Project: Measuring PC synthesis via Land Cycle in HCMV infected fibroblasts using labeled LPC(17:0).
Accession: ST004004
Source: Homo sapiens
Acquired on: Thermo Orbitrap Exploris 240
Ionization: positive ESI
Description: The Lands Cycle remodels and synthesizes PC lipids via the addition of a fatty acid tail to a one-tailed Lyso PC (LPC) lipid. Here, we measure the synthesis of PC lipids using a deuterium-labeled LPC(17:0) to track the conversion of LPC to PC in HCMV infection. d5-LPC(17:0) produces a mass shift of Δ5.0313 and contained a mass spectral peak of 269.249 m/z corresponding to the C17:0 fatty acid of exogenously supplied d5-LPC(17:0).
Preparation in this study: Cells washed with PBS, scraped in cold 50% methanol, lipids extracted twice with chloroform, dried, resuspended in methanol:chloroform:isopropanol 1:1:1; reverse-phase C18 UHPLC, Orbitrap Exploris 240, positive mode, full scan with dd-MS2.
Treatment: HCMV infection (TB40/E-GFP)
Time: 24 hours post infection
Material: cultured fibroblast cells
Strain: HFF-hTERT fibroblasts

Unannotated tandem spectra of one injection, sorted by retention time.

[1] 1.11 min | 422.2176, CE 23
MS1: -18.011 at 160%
>50% at m/z 188.224	145.133	142.129	60.895.

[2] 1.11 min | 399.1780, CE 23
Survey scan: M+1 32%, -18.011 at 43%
>50% at m/z 399.178.
<15% at m/z 383.735	376.192	231.751	115.858	100.131	58.086.

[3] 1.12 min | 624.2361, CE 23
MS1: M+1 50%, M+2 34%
>50% at m/z 614.893	605.789	450.320	350.428	295.102	239.095	203.246	182.062	78.050	73.100	65.952.

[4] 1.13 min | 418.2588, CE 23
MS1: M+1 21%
>50% at m/z 386.245	378.829	350.894	318.090	171.787	101.047	88.978	54.974.

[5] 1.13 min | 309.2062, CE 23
>50% at m/z 288.520	263.395	124.661	91.968	82.861	80.519	69.903	64.977	63.554.

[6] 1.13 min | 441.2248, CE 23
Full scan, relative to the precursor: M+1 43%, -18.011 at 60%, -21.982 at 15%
>50% at m/z 441.224.
<15% at m/z 206.118	149.107	109.091	62.942	53.945.

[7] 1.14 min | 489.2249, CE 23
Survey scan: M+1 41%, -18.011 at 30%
>50% at m/z 489.225.
<15% at m/z 375.502	348.877	342.571	224.367	199.168	158.743	105.667	76.149	69.309	61.608	58.852.

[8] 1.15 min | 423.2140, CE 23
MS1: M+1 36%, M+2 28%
>50% at m/z 423.214.
<15% at m/z 263.812	192.988	119.088	103.098	64.011.

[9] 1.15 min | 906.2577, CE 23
>50% at m/z 429.090	355.071.
15-50% at m/z 745.044	648.645.

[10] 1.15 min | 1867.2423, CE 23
>50% at m/z 1411.931	1344.546	1197.006	1140.345	823.722	491.620	249.311	226.069	213.554	198.848	163.981.

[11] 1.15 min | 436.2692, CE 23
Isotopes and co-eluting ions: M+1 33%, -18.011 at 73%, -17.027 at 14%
>50% at m/z 411.338	409.404	356.119	322.115	287.119	214.805	142.186.

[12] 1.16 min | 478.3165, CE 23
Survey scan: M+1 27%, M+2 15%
>50% at m/z 252.814	126.017	114.986	74.039.
